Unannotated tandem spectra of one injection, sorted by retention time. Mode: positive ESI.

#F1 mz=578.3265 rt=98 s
119.0861 ... 4
184.0721 ... 6
372.2283 ... 4
373.2411 ... 4
475.2196 ... 3
478.3180 ... 5
496.3383 ... 100
523.4297 ... 5
528.3403 ... 7
534.2921 ... 11
546.3514 ... 44
554.3946 ... 9
558.4440 ... 27
578.3322 ... 12

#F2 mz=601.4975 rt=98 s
133.0847 ... 23
177.1106 ... 15
415.2523 ... 100
416.2553 ... 18
459.2451 ... 6
496.3359 ... 36
518.3182 ... 12
546.3551 ... 18
558.4476 ... 8
577.3688 ... 23
578.3309 ... 7
578.3694 ... 8
583.4390 ... 13
584.4456 ... 6

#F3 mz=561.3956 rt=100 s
146.9807 ... 3
313.2719 ... 10
459.2463 ... 84
518.3196 ... 100
561.3959 ... 54

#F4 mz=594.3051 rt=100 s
104.1073 ... 3
184.0719 ... 13
313.2703 ... 2
449.1927 ... 5
459.2448 ... 34
475.2075 ... 3
478.2586 ... 8
518.3190 ... 42
518.3686 ... 2
534.2812 ... 7
561.3952 ... 90
570.3519 ... 41
570.4518 ... 3
594.3036 ... 100

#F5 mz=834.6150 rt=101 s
133.0844 ... 5
177.1107 ... 3
184.0719 ... 4
449.1985 ... 3
459.2450 ... 10
478.2553 ... 6
518.3190 ... 15
534.2830 ... 6
561.3937 ... 38
570.3520 ... 11
594.3055 ... 63
594.3707 ... 7
635.3818 ... 11
834.6116 ... 100

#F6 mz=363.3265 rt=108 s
59.0620 ... 5
133.0860 ... 30
133.1124 ... 5
177.1080 ... 6
195.1225 ... 100

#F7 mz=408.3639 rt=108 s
133.0859 ... 9
149.0218 ... 41
167.0368 ... 12
184.0788 ... 7
195.1219 ... 73
321.2238 ... 5
363.1535 ... 14
363.1920 ... 5
363.2463 ... 9
363.2851 ... 10
363.3118 ... 25
381.1952 ... 5
391.2820 ... 12
408.3662 ... 100

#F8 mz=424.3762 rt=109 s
89.0602 ... 7
133.0855 ... 21
151.0961 ... 2
177.1113 ... 6
195.1217 ... 5
239.1486 ... 100
407.3354 ... 44
408.3672 ... 8

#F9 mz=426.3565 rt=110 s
60.0808 ... 2
85.0290 ... 8
133.0856 ... 15
144.1041 ... 3
151.0964 ... 4
177.1096 ... 7
195.1215 ... 100
337.2019 ... 2
338.2014 ... 3
363.3081 ... 49
380.2490 ... 3
380.3356 ... 23
409.3376 ... 3
426.3559 ... 84

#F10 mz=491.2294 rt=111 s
165.0294 ... 11
183.0399 ... 19
229.0008 ... 21
283.1740 ... 31
339.2884 ... 77
363.3087 ... 20
426.3558 ... 86
435.1665 ... 46
451.3612 ... 24
462.2953 ... 15
468.3868 ... 80
480.3088 ... 100
480.3459 ... 16
491.2265 ... 17

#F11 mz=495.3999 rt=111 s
165.0283 ... 17
183.0401 ... 19
229.0011 ... 34
339.2867 ... 57
363.3041 ... 14
380.3370 ... 14
426.3566 ... 91
435.1689 ... 64
451.3590 ... 28
462.2983 ... 18
468.3863 ... 100
480.3072 ... 82
480.3387 ... 15
491.3671 ... 36

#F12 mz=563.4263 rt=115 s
184.0726 ... 3
185.0756 ... 1
247.1656 ... 1
283.1865 ... 2
339.2491 ... 24
505.3463 ... 3
522.3497 ... 1
523.3571 ... 33
561.6270 ... 1
563.4259 ... 100

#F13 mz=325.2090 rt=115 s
88.1163 ... 4
123.0860 ... 4
127.0826 ... 9
127.1001 ... 4
298.2403 ... 9
298.2733 ... 94
325.2092 ... 100

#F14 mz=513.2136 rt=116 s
220.1244 ... 17
235.1472 ... 40
237.1624 ... 13
298.2717 ... 11
319.1908 ... 9
325.2116 ... 29
331.1444 ... 22
337.2033 ... 35
379.2500 ... 39
457.1497 ... 100
465.1792 ... 13
465.2330 ... 7
465.3662 ... 6
513.2132 ... 39

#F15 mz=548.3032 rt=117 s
119.0852 ... 43
133.0636 ... 11
184.0714 ... 15
235.1466 ... 15
263.1276 ... 7
325.2099 ... 12
337.2033 ... 14
379.2496 ... 19
457.1488 ... 100
489.2377 ... 10
513.2093 ... 37
513.3614 ... 15
531.2708 ... 65
548.3057 ... 59

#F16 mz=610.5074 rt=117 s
184.0724 ... 13
279.2314 ... 18
379.2519 ... 15
457.1485 ... 76
489.2357 ... 16
513.2103 ... 31
513.3591 ... 13
531.2723 ... 98
548.3062 ... 100
548.3652 ... 79
557.4540 ... 31
575.4648 ... 81
593.4758 ... 47
610.5027 ... 26

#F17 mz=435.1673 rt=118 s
57.0784 ... 4
83.0522 ... 2
117.0098 ... 9
135.0217 ... 9
147.0215 ... 14
159.0183 ... 5
165.0306 ... 42
183.0417 ... 53
229.0017 ... 100
379.1057 ... 19
435.1632 ... 70

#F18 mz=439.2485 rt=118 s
135.0786 ... 11
165.0305 ... 35
183.0406 ... 28
207.1020 ... 7
229.0019 ... 64
240.1527 ... 10
263.1252 ... 9
319.1939 ... 29
337.2036 ... 100
379.2146 ... 20
379.2505 ... 20
435.1683 ... 99
435.3535 ... 9
439.2476 ... 29

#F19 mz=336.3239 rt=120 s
55.0579 ... 28
57.0695 ... 28
69.0714 ... 4
89.0657 ... 52
121.0998 ... 15
123.1111 ... 7
128.1032 ... 10
133.0848 ... 44
147.1180 ... 22
149.1346 ... 15
151.0935 ... 100
301.2796 ... 16
319.3039 ... 22
336.3214 ... 53

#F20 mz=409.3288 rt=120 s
125.0945 ... 4
133.0806 ... 23
133.0995 ... 8
135.1163 ... 8
140.1120 ... 12
151.0945 ... 100
161.1308 ... 13
163.1516 ... 9
301.2938 ... 26
319.2954 ... 80
336.3249 ... 80
336.3534 ... 18
409.3259 ... 27

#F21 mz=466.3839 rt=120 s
123.1213 ... 17
135.1138 ... 28
151.0953 ... 94
301.3040 ... 26
319.2879 ... 100
336.3239 ... 97
403.3449 ... 25
403.3582 ... 57
409.3345 ... 20
409.3678 ... 23
413.3548 ... 15
431.3527 ... 78
449.3731 ... 21
466.3863 ... 16

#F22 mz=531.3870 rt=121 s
119.0856 ... 7
133.0855 ... 4
177.1115 ... 5
239.1466 ... 2
283.1752 ... 56
465.3781 ... 15
480.3429 ... 17
482.3621 ... 22
482.4030 ... 84
531.3848 ... 100

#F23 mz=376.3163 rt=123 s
147.1137 ... 19
159.0176 ... 5
161.1311 ... 6
215.0811 ... 7
318.2860 ... 5
319.2940 ... 5
335.2962 ... 79
336.3031 ... 6
341.2518 ... 6
352.3228 ... 69
353.1884 ... 100
353.3253 ... 26
353.3463 ... 19
376.3172 ... 46

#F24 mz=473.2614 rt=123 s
59.0623 ... 19
318.2785 ... 18
335.2939 ... 66
336.3225 ... 15
352.3178 ... 100
353.1874 ... 88
353.3214 ... 57
376.3206 ... 68
410.3157 ... 27
410.3690 ... 43
415.2125 ... 47
460.2729 ... 39
460.2877 ... 18
473.2613 ... 59

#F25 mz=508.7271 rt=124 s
88.1159 ... 26
335.2923 ... 52
336.2971 ... 39
352.3191 ... 85
353.1858 ... 100
353.3209 ... 25
376.2943 ... 14
376.3178 ... 48
410.3677 ... 27
415.2012 ... 20
415.2160 ... 15
460.2922 ... 19
473.2604 ... 87
473.3625 ... 12

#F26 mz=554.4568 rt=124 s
133.0846 ... 12
327.2017 ... 17
335.2948 ... 41
336.3114 ... 20
352.3195 ... 38
353.1823 ... 54
376.3185 ... 39
410.3715 ... 18
451.2202 ... 19
473.2598 ... 43
496.3397 ... 26
508.3663 ... 15
509.1863 ... 16
554.4599 ... 100

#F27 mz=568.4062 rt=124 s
184.0717 ... 18
327.1998 ... 5
335.2916 ... 4
352.3193 ... 5
353.1853 ... 7
376.3196 ... 4
473.2616 ... 5
492.3388 ... 6
496.3345 ... 3
509.1848 ... 4
510.3534 ... 100
554.2555 ... 56
554.4598 ... 19
568.4032 ... 10

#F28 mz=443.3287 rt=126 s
133.0863 ... 2
177.1112 ... 2
195.1217 ... 2
239.1482 ... 41
377.0931 ... 1
421.3512 ... 22
433.1511 ... 4
438.3012 ... 2
438.3780 ... 40
443.3329 ... 100

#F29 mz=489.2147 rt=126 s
147.0194 ... 6
165.0292 ... 3
239.1484 ... 8
321.0271 ... 19
377.0898 ... 36
421.3528 ... 7
433.1518 ... 28
438.3780 ... 15
443.3334 ... 100
489.2150 ... 20

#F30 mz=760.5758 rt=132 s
133.0852 ... 4
177.1115 ... 3
230.2459 ... 1
327.2867 ... 2
473.2625 ... 25
531.2734 ... 1
532.2736 ... 8
532.3351 ... 44
547.3306 ... 13
743.5491 ... 1
760.5750 ... 100

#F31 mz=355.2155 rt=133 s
313.2020 ... 50
313.2174 ... 20
331.2176 ... 100
355.2146 ... 29

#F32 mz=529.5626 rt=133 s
184.0728 ... 26
185.0754 ... 6
313.2048 ... 3
355.2805 ... 8
379.0982 ... 3
435.1609 ... 3
455.1354 ... 16
491.2233 ... 4
493.3452 ... 9
508.3761 ... 17
509.7149 ... 2
510.3549 ... 4
511.1975 ... 50
511.3585 ... 100

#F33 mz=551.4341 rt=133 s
119.0849 ... 10
120.0883 ... 7
184.0726 ... 11
313.2056 ... 8
331.2136 ... 7
355.2792 ... 6
455.1336 ... 14
493.3478 ... 9
508.3781 ... 19
511.1961 ... 45
511.3561 ... 100
529.1787 ... 4
534.2809 ... 14
551.4264 ... 8

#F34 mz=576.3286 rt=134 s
119.0860 ... 30
133.0645 ... 7
263.1276 ... 9
307.1165 ... 3
313.2032 ... 2
397.2003 ... 9
411.1786 ... 4
455.1335 ... 3
508.3758 ... 3
511.1971 ... 9
511.3584 ... 17
531.2742 ... 58
534.2846 ... 4
576.3320 ... 100

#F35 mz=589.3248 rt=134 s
59.0633 ... 17
119.0856 ... 2
133.0650 ... 1
263.1272 ... 3
307.1172 ... 1
397.2004 ... 2
411.1790 ... 1
511.1996 ... 1
511.3595 ... 2
531.2731 ... 20
534.2864 ... 1
576.3309 ... 26
587.4412 ... 1
589.3261 ... 100

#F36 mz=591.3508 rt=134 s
59.0623 ... 5
339.2495 ... 2
531.2728 ... 11
576.3297 ... 14
589.3264 ... 100
589.4335 ... 4

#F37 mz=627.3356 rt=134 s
311.2223 ... 2
339.2507 ... 7
531.2725 ... 12
576.3318 ... 14
589.3253 ... 100
589.4293 ... 3
589.4502 ... 2
591.3316 ... 73
591.4565 ... 58
627.3410 ... 4

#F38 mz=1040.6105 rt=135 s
339.2500 ... 3
510.3533 ... 100
531.2703 ... 5
532.2746 ... 2
553.2543 ... 6
576.3317 ... 10
589.3249 ... 61
589.4335 ... 2
591.3322 ... 42
591.4576 ... 35
627.3317 ... 4
627.4764 ... 6
1040.6234 ... 17

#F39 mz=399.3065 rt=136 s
133.0853 ... 5
151.0953 ... 2
177.1110 ... 4
195.1217 ... 64
333.2460 ... 2
374.3021 ... 8
375.2751 ... 1
377.3242 ... 33
394.2089 ... 2
394.3503 ... 13
399.3067 ... 100

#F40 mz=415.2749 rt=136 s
119.0837 ... 3
195.1221 ... 28
295.1935 ... 3
313.2055 ... 12
331.2140 ... 12
355.2149 ... 2
373.2253 ... 3
374.3055 ... 5
377.3264 ... 21
394.3523 ... 11
398.0464 ... 2
399.3068 ... 100
415.2794 ... 4

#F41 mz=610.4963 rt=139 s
279.2314 ... 26
391.3564 ... 8
403.3571 ... 14
487.2766 ... 24
524.3712 ... 50
546.3503 ... 100
557.4531 ... 20
559.4669 ... 15
560.4707 ... 13
575.4648 ... 53
577.4810 ... 38
593.4716 ... 73
595.4305 ... 60
595.4881 ... 22

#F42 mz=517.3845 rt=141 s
149.0225 ... 100
167.0345 ... 18
191.0687 ... 10
209.0794 ... 8
237.1482 ... 12
239.1596 ... 8
279.1588 ... 5
377.0810 ... 7
377.2687 ... 28
377.3081 ... 8
391.2846 ... 15
391.3526 ... 23
461.1871 ... 6
517.3841 ... 82

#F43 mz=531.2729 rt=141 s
119.0854 ... 100
133.0644 ... 21
149.0233 ... 10
235.1468 ... 4
237.1456 ... 10
239.1632 ... 4
263.1297 ... 6
377.2667 ... 8
391.2843 ... 4
397.2018 ... 6
411.1794 ... 7
461.1812 ... 4
517.3839 ... 43
531.2718 ... 84

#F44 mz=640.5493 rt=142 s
133.0853 ... 3
177.1123 ... 4
371.2272 ... 31
540.4442 ... 5
567.4449 ... 4
577.4780 ... 3
584.4715 ... 100
640.5480 ... 16

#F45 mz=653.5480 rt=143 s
59.0626 ... 9
279.2315 ... 3
371.2267 ... 22
540.4466 ... 4
559.4632 ... 3
567.4444 ... 5
577.4797 ... 8
584.4716 ... 100
595.4980 ... 3
640.4566 ... 14
640.5491 ... 35
653.5428 ... 19

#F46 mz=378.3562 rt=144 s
127.0893 ... 3
133.1027 ... 1
151.0978 ... 13
167.0559 ... 1
255.2282 ... 2
292.9874 ... 5
295.1753 ... 2
336.1831 ... 2
336.2167 ... 2
337.1814 ... 3
355.1914 ... 1
361.1036 ... 2
361.2672 ... 2
378.3508 ... 100

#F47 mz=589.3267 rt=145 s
59.0623 ... 16
263.1264 ... 4
307.1172 ... 2
397.1996 ... 5
411.1806 ... 2
531.2720 ... 43
558.4616 ... 1
576.3298 ... 39
576.4683 ... 2
589.3248 ... 100

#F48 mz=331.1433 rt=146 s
119.0885 ... 5
147.0767 ... 2
149.0241 ... 2
150.0307 ... 7
159.1276 ... 2
220.1257 ... 7
235.1461 ... 23
236.1209 ... 3
251.0387 ... 5
300.2859 ... 22
327.0837 ... 10
327.2269 ... 100
331.1426 ... 10

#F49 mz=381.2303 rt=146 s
205.0956 ... 3
220.1234 ... 9
228.0945 ... 3
235.1432 ... 7
281.1120 ... 3
300.2877 ... 15
321.2050 ... 14
327.0756 ... 4
327.2261 ... 100
331.1402 ... 7
331.2072 ... 5
339.2216 ... 81
357.2378 ... 5
381.2337 ... 17

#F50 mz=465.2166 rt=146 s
205.0982 ... 6
220.1249 ... 12
235.1485 ... 22
237.1790 ... 6
300.2885 ... 19
313.1362 ... 7
321.2052 ... 19
327.0751 ... 7
327.2269 ... 57
331.1453 ... 23
339.2182 ... 100
357.2355 ... 11
381.2360 ... 9
381.2701 ... 20

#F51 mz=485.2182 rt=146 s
220.1216 ... 19
235.1476 ... 17
237.1623 ... 8
300.2867 ... 15
321.2120 ... 15
327.0771 ... 12
327.2274 ... 54
331.1455 ... 30
339.2200 ... 100
357.2326 ... 20
361.2062 ... 9
381.2695 ... 38
383.2664 ... 14
485.2187 ... 12

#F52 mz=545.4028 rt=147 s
133.0857 ... 1
177.1109 ... 2
184.0724 ... 1
283.1742 ... 23
327.2266 ... 2
339.2190 ... 2
381.2653 ... 2
479.3948 ... 7
485.2165 ... 1
487.2780 ... 1
496.3383 ... 5
496.4189 ... 41
545.4029 ... 100

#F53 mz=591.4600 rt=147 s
283.1743 ... 5
479.3954 ... 2
496.4196 ... 14
545.4020 ... 100
546.3543 ... 3
591.4559 ... 22

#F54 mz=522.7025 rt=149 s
235.1475 ... 2
239.1497 ... 6
339.2152 ... 2
341.3050 ... 10
435.3647 ... 2
452.3911 ... 7
457.3494 ... 20
464.3124 ... 3
482.3221 ... 12
501.3752 ... 100

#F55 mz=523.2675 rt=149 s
59.0626 ... 3
184.0735 ... 4
239.1488 ... 6
331.1459 ... 3
341.3054 ... 12
403.2107 ... 3
435.3745 ... 4
452.3969 ... 7
457.3488 ... 20
464.3089 ... 2
482.3244 ... 14
501.3764 ... 100
523.2639 ... 3

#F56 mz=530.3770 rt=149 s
124.9997 ... 4
184.0737 ... 78
341.3061 ... 6
471.3052 ... 3
506.3590 ... 20
524.3716 ... 100
530.3768 ... 12

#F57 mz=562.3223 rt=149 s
146.9821 ... 3
341.3050 ... 7
487.2793 ... 72
503.2508 ... 3
524.3676 ... 4
546.3533 ... 100
562.3262 ... 19

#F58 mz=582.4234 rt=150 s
184.0732 ... 8
300.2875 ... 3
341.3057 ... 6
487.2780 ... 69
503.2529 ... 7
506.3597 ... 4
524.3698 ... 61
546.3516 ... 100
546.4096 ... 2
562.3232 ... 39
562.3741 ... 2
582.4232 ... 7

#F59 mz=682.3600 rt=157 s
525.1796 ... 2
581.2427 ... 8
637.3054 ... 17
659.2867 ... 17
680.1795 ... 1
682.3622 ... 100

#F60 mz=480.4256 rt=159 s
133.0846 ... 14
151.0945 ... 4
177.1112 ... 12
195.1219 ... 45
239.1477 ... 100
391.2776 ... 5
391.3409 ... 40
408.3642 ... 17
413.2597 ... 3
413.3210 ... 83
435.3652 ... 46
452.3931 ... 85
480.4301 ... 11

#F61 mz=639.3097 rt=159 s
119.0847 ... 4
133.0646 ... 2
263.1259 ... 4
397.1970 ... 5
411.1791 ... 4
413.3207 ... 3
452.3921 ... 4
526.1788 ... 5
527.1821 ... 9
531.2722 ... 77
582.2427 ... 7
583.2469 ... 34
622.3107 ... 5
639.3094 ... 100

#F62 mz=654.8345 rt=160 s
337.0237 ... 6
393.0859 ... 6
469.1165 ... 3
525.1796 ... 17
526.1831 ... 10
581.2407 ... 60
582.2446 ... 45
583.2469 ... 2
637.3023 ... 86
638.3059 ... 100
639.3116 ... 5

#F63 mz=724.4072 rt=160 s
88.1129 ... 22
469.1171 ... 1
525.1807 ... 3
526.1813 ... 2
581.2393 ... 8
582.2440 ... 10
637.3004 ... 5
638.3049 ... 9
675.2584 ... 30
722.0927 ... 1
724.4075 ... 100

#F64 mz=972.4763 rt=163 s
581.2408 ... 10
637.3024 ... 100
638.3086 ... 14
654.3300 ... 29
655.3332 ... 4
738.4194 ... 3
972.4803 ... 14

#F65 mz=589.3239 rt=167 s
59.0627 ... 35
119.0862 ... 10
133.0648 ... 5
263.1276 ... 13
307.1192 ... 3
397.2005 ... 12
411.1800 ... 7
531.2740 ... 100
553.2557 ... 43
576.3322 ... 39
589.3257 ... 46

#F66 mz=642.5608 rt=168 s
263.2370 ... 2
281.2469 ... 6
299.2575 ... 9
317.2685 ... 7
339.2507 ... 11
531.2739 ... 16
553.2545 ... 7
576.3299 ... 6
579.4960 ... 4
589.3259 ... 14
597.5093 ... 2
619.3816 ... 7
619.4905 ... 100
642.5616 ... 5

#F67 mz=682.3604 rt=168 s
531.2758 ... 2
581.2417 ... 6
589.3252 ... 2
619.4902 ... 15
637.3058 ... 12
659.2878 ... 88
682.3633 ... 100

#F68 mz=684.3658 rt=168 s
525.1772 ... 3
581.2426 ... 13
619.4926 ... 10
637.3035 ... 19
639.3163 ... 2
659.2858 ... 53
682.3633 ... 100
684.3643 ... 15

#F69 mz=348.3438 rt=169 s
55.0598 ... 3
57.0722 ... 9
67.0554 ... 3
71.0854 ... 5
97.1127 ... 3
149.0238 ... 6
150.0228 ... 4
221.2268 ... 4
239.2360 ... 33
275.2814 ... 8
313.2734 ... 100
331.2177 ... 7
331.2841 ... 51
348.3435 ... 15

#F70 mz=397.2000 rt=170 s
117.0704 ... 3
119.0853 ... 40
133.0676 ... 4
137.0881 ... 3
150.0257 ... 3
239.2353 ... 26
257.2436 ... 6
263.1250 ... 3
313.2738 ... 100
331.2840 ... 53
337.2910 ... 5
348.3188 ... 12
348.3431 ... 16
397.2018 ... 8

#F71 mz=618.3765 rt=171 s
88.1129 ... 87
195.1219 ... 17
281.2455 ... 5
299.2569 ... 10
313.2747 ... 23
331.2825 ... 12
391.2811 ... 5
391.3409 ... 20
408.3623 ... 10
531.2690 ... 9
562.4885 ... 8
597.2692 ... 6
597.4480 ... 83
618.3768 ... 100

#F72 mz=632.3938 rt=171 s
102.1278 ... 10
195.1226 ... 7
313.2743 ... 9
331.2890 ... 6
391.2822 ... 3
391.3426 ... 8
408.3690 ... 4
531.2741 ... 7
562.4976 ... 3
597.2707 ... 3
597.4485 ... 50
618.3769 ... 100
618.4772 ... 51
632.3920 ... 20

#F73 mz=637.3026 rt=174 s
151.0747 ... 9
282.2777 ... 9
337.0239 ... 4
393.0859 ... 4
417.3711 ... 33
441.3697 ... 3
469.1129 ... 2
482.3726 ... 5
525.1787 ... 13
557.3835 ... 11
581.2401 ... 44
593.4018 ... 2
610.4276 ... 43
637.2997 ... 100

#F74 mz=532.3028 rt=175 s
115.0575 ... 3
119.0844 ... 100
120.0881 ... 40
133.0641 ... 18
134.0675 ... 6
294.3123 ... 10
308.1228 ... 5
312.3231 ... 7
397.1994 ... 3
398.2043 ... 5
466.3250 ... 17
466.4034 ... 4
522.3492 ... 5
522.3999 ... 4

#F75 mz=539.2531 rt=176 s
133.0658 ... 5
159.0798 ... 24
184.0733 ... 43
263.1284 ... 6
264.1312 ... 6
294.3123 ... 9
398.2030 ... 10
412.1788 ... 8
448.3322 ... 6
466.3292 ... 22
520.3698 ... 5
532.2761 ... 100
532.3716 ... 5
539.2545 ... 31

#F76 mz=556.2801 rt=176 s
131.0853 ... 3
159.0794 ... 41
175.0143 ... 6
184.0713 ... 11
231.0763 ... 8
253.1208 ... 3
373.0999 ... 3
466.3282 ... 10
483.1886 ... 8
521.3824 ... 3
532.2736 ... 37
538.3836 ... 36
539.2537 ... 100
539.3892 ... 26

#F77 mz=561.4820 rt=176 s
159.0796 ... 21
175.0143 ... 5
184.0726 ... 2
231.0762 ... 5
253.1189 ... 2
466.3258 ... 4
483.1937 ... 9
532.2750 ... 23
538.3824 ... 20
539.2543 ... 100
539.3898 ... 15
556.2665 ... 8
556.4384 ... 4
561.4847 ... 9

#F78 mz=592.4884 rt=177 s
159.0802 ... 7
433.1536 ... 10
466.3277 ... 5
483.1915 ... 12
532.2764 ... 23
538.3834 ... 21
539.2546 ... 100
539.3871 ... 12
556.2590 ... 9
557.4549 ... 16
561.2319 ... 49
561.3785 ... 7
561.4824 ... 13
575.4669 ... 22

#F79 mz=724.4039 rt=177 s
88.1126 ... 13
433.1534 ... 21
532.2739 ... 26
538.3875 ... 26
539.2527 ... 100
539.3827 ... 24
556.2728 ... 13
557.4518 ... 44
561.2371 ... 64
561.4879 ... 14
575.4678 ... 43
592.3350 ... 13
592.4863 ... 11
724.4091 ... 32

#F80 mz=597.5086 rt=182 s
59.0625 ... 6
165.0904 ... 6
184.0721 ... 18
281.2471 ... 6
299.2576 ... 6
379.2827 ... 21
493.4118 ... 11
510.3542 ... 34
510.3891 ... 100
510.4313 ... 20
537.2767 ... 8
562.4915 ... 18
579.4952 ... 9
580.4944 ... 6

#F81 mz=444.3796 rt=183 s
59.0620 ... 100
135.1152 ... 3
383.3271 ... 34
444.3833 ... 18

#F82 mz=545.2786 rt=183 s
119.0849 ... 13
133.0641 ... 11
228.9985 ... 3
235.1494 ... 4
263.1258 ... 12
307.1203 ... 5
383.3271 ... 6
397.2010 ... 10
411.1807 ... 8
435.1713 ... 7
444.3782 ... 4
531.2693 ... 100

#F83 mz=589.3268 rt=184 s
59.0626 ... 37
119.0861 ... 8
133.0647 ... 5
235.1485 ... 2
263.1269 ... 10
307.1176 ... 3
371.1001 ... 4
397.1987 ... 12
411.1778 ... 7
531.2723 ... 100
553.2538 ... 34
554.2559 ... 17
576.3284 ... 27
589.3241 ... 38

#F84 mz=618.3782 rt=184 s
88.1127 ... 23
235.1481 ... 3
263.1279 ... 9
307.1193 ... 3
371.1033 ... 3
397.2004 ... 8
411.1762 ... 4
531.2690 ... 100
553.2541 ... 38
554.2571 ... 18
576.3281 ... 32
589.3253 ... 49
618.3749 ... 19

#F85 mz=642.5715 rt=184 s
299.2580 ... 2
339.2496 ... 11
397.1976 ... 3
531.2716 ... 28
553.2531 ... 10
554.2565 ... 6
576.3281 ... 11
589.3250 ... 18
618.3768 ... 9
618.4775 ... 4
619.3781 ... 5
619.4872 ... 100

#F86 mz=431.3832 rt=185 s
149.0236 ... 27
164.1029 ... 5
173.1338 ... 6
178.1196 ... 7
206.1494 ... 12
209.1476 ... 6
236.1604 ... 20
244.1896 ... 5
250.1760 ... 26
266.1752 ... 24
334.3105 ... 7
367.2800 ... 100
408.3069 ... 17
431.3864 ... 24

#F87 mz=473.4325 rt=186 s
88.1132 ... 7
149.0228 ... 30
173.1312 ... 7
206.1519 ... 8
226.1843 ... 10
236.1601 ... 11
250.1761 ... 25
367.2788 ... 100
391.2792 ... 14
401.3476 ... 7
406.2957 ... 6
408.3155 ... 13
431.3874 ... 30
436.3369 ... 16

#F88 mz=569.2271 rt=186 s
149.0271 ... 14
250.1798 ... 18
367.2812 ... 100
391.2801 ... 30
406.3010 ... 21
408.3090 ... 41
408.3394 ... 13
431.3842 ... 33
436.3427 ... 49
473.3570 ... 60
473.4241 ... 15
478.3825 ... 16
534.4635 ... 27
569.2263 ... 54

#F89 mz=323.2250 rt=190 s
56.9637 ... 100
133.0136 ... 20
219.0781 ... 26
302.1935 ... 31
302.3064 ... 31

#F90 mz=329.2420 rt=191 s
227.0796 ... 6
262.9883 ... 9
302.3040 ... 2
327.0817 ... 21
327.2057 ... 3
327.2884 ... 100
327.3168 ... 3
329.2432 ... 73

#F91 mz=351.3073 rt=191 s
127.0775 ... 2
169.0636 ... 2
253.2520 ... 1
277.2708 ... 2
302.3080 ... 2
323.1730 ... 1
323.2289 ... 3
327.0576 ... 1
327.2887 ... 23
329.2425 ... 31
329.2871 ... 1
329.7906 ... 1
341.2342 ... 12
351.3080 ... 100

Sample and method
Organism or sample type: Homo sapiens
Material: plasma
Project: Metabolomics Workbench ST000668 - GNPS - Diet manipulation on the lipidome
